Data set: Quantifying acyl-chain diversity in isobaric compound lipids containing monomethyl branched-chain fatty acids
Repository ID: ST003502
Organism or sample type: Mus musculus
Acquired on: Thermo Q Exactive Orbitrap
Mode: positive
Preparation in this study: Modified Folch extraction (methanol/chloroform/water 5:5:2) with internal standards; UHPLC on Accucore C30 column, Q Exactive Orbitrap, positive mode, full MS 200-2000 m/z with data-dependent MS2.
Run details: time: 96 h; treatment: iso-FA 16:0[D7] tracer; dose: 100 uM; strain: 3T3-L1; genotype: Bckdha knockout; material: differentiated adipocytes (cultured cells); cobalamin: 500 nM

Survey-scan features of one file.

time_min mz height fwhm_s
1.44 780.555 9.5e5 2
1.44 786.602 9.2e5 2
1.44 792.708 8.7e5 3
1.44 808.587 7.8e5 2
1.44 782.570 7.5e5 3
1.44 788.617 7.0e5 2
1.44 829.799 6.5e5 3
1.44 703.575 6.3e5 2
1.44 796.738 5.6e5 3
1.44 810.601 5.1e5 2
1.44 520.509 4.6e5 3
1.44 730.539 4.5e5 2
1.44 784.585 4.5e5 2
1.44 827.783 4.3e5 3
1.44 565.567 4.0e5 3
1.44 806.571 3.6e5 2
1.44 537.536 3.4e5 3
1.44 746.569 3.4e5 2
2.33 288.922 6.0e5 3
2.37 226.951 9.8e5 29
2.39 430.913 5.5e5 18
2.39 362.926 4.6e5 18
2.40 540.330 3.3e5 17
2.44 239.149 1.3e6 17
2.44 372.259 4.6e5 15
2.44 516.301 4.4e5 16
2.44 300.201 4.4e5 16
2.44 504.301 3.9e5 15
2.44 592.354 3.3e5 15
2.44 628.383 3.2e5 16
2.45 283.175 1.0e6 17
2.45 388.254 1.0e6 17
2.45 432.280 9.9e5 17
2.45 344.228 7.5e5 17
2.45 520.333 5.8e5 16
2.45 560.328 5.3e5 16
2.45 311.206 5.2e5 15
2.45 564.359 4.5e5 16
2.45 576.395 4.4e5 15
2.45 217.104 3.5e5 16
2.45 472.275 3.1e5 16
2.46 476.306 7.9e5 17
2.46 430.301 6.4e5 15
2.46 604.354 6.1e5 16
2.46 532.369 5.7e5 15
2.46 648.380 5.3e5 16
2.46 474.327 4.9e5 16
2.46 416.285 3.7e5 16
2.46 518.353 3.5e5 15
2.46 620.421 3.3e5 15
2.46 608.386 3.2e5 16
2.48 347.230 8.4e5 15
2.48 386.274 7.3e5 15
2.48 488.342 6.8e5 14
2.48 267.180 5.6e5 15
2.48 327.201 5.3e5 16
2.48 692.407 4.3e5 16
2.48 650.395 3.2e5 16
2.49 261.131 6.0e5 16
2.49 342.264 4.4e5 15
2.49 518.318 3.2e5 17
2.51 241.203 3.4e6 15
2.52 481.400 1.1e6 15
2.52 562.344 4.3e5 17
2.54 325.227 8.6e5 16
2.54 820.739 7.1e5 3
2.54 822.754 6.7e5 3
2.54 848.769 6.1e5 3
2.54 606.369 4.7e5 17
2.54 825.694 4.6e5 7
2.54 245.136 4.3e5 12
2.54 289.162 4.3e5 14
2.54 827.709 4.3e5 7
2.54 328.233 4.1e5 15
2.54 850.785 3.8e5 3
2.54 584.356 3.8e5 17
2.54 347.204 3.8e5 12
2.54 853.725 3.7e5 7
2.54 846.754 3.5e5 9
2.55 353.145 5.4e5 15
2.65 559.392 2.5e6 5
2.65 654.452 1.8e6 3
2.65 603.418 1.7e6 4
2.65 325.159 1.5e6 5
2.65 400.290 1.4e6 8
2.65 593.414 1.3e6 3
2.65 648.452 1.1e6 3
2.65 546.384 1.1e6 3
2.65 444.316 9.8e5 14
2.67 639.447 3.4e6 4
2.67 668.467 3.1e6 5
2.67 646.784 2.9e6 5
2.67 617.101 2.8e6 8
2.67 777.871 2.7e6 6
2.67 631.778 2.7e6 9
2.67 787.212 2.6e6 5
2.67 610.425 2.5e6 4
2.67 772.536 2.5e6 6
2.67 782.542 2.4e6 7
2.67 938.651 2.4e6 9
2.67 741.515 2.3e6 4
2.67 566.400 2.3e6 5
2.67 683.472 2.2e6 4
2.67 801.889 2.1e6 5
2.67 597.750 2.1e6 3
2.67 814.564 2.0e6 5
2.67 880.611 2.0e6 8
2.67 602.671 2.0e6 4
2.67 560.400 2.0e6 5
2.67 712.493 2.0e6 5
2.67 458.332 2.0e6 7
2.67 967.669 1.9e6 9
2.67 613.429 1.9e6 6
2.67 690.982 1.9e6 4
2.67 583.076 1.9e6 4
2.67 515.365 1.9e6 5
2.67 909.629 1.9e6 8
2.67 916.632 1.8e6 3
2.67 720.004 1.8e6 4
2.67 581.405 1.7e6 3
2.67 639.194 1.7e6 6
2.67 816.564 1.7e6 6
2.67 612.762 1.7e6 5
2.67 606.174 1.7e6 3
2.67 642.697 1.6e6 3
2.67 866.097 1.6e6 5
2.67 591.664 1.6e6 4
2.67 821.899 1.6e6 4
2.67 661.792 1.6e6 3
2.67 706.494 1.6e6 4
2.67 628.188 1.6e6 4
2.67 516.373 1.6e6 8
2.67 617.181 1.6e6 3
2.67 831.240 1.6e6 6
2.67 537.379 1.5e6 5
2.67 661.961 1.5e6 4
2.67 989.683 1.5e6 7
2.67 647.118 1.5e6 4
2.67 502.358 1.5e6 6
2.67 850.920 1.5e6 5
2.67 638.944 1.5e6 5
2.67 764.029 1.5e6 3
2.67 604.426 1.5e6 6
2.67 821.236 1.5e6 8
2.67 631.691 1.5e6 4
2.67 475.157 1.5e6 5
2.67 591.415 1.5e6 9
2.67 961.162 1.5e6 6
2.67 650.201 1.5e6 4
2.67 845.916 1.4e6 7
2.67 569.400 1.4e6 3
2.67 646.956 1.4e6 5
2.67 609.925 1.4e6 4
2.67 860.592 1.4e6 3
2.67 588.160 1.4e6 3
2.67 642.947 1.4e6 4
2.67 617.767 1.4e6 5
2.67 785.541 1.4e6 4
2.67 598.918 1.4e6 4
2.67 661.207 1.3e6 4
2.67 578.403 1.3e6 3
2.67 635.195 1.3e6 4
2.67 657.457 1.3e6 4
2.67 620.933 1.3e6 3
2.67 624.685 1.3e6 4
2.67 1011.692 1.3e6 3
2.67 565.897 1.3e6 6
2.67 587.910 1.3e6 4
2.67 628.437 1.2e6 3
2.67 616.931 1.2e6 4
2.67 588.915 1.2e6 3
2.67 635.442 1.2e6 5
2.67 653.705 1.2e6 3
2.67 549.387 1.2e6 3
2.67 835.912 1.2e6 4
2.67 756.520 1.2e6 3
2.67 875.268 1.2e6 3
2.67 339.237 1.1e6 6
2.67 870.266 1.1e6 4
2.67 808.560 1.1e6 3
2.67 610.175 1.1e6 3
2.67 679.222 1.1e6 4
2.67 750.520 1.0e6 3
2.67 554.890 9.6e5 4
2.67 576.906 9.4e5 7
2.67 295.211 8.6e5 13
2.68 621.770 3.3e6 6
2.68 723.838 3.1e6 6
2.68 753.191 2.9e6 8
2.68 697.489 2.9e6 5
2.68 767.866 2.7e6 6
2.68 757.861 2.7e6 5
2.68 624.441 2.5e6 5
2.68 587.747 2.5e6 5
2.68 595.420 2.5e6 6
2.68 923.638 2.4e6 5
2.68 894.622 2.4e6 10
2.68 806.893 2.3e6 5
2.68 544.387 2.3e6 8
2.68 952.659 2.1e6 5
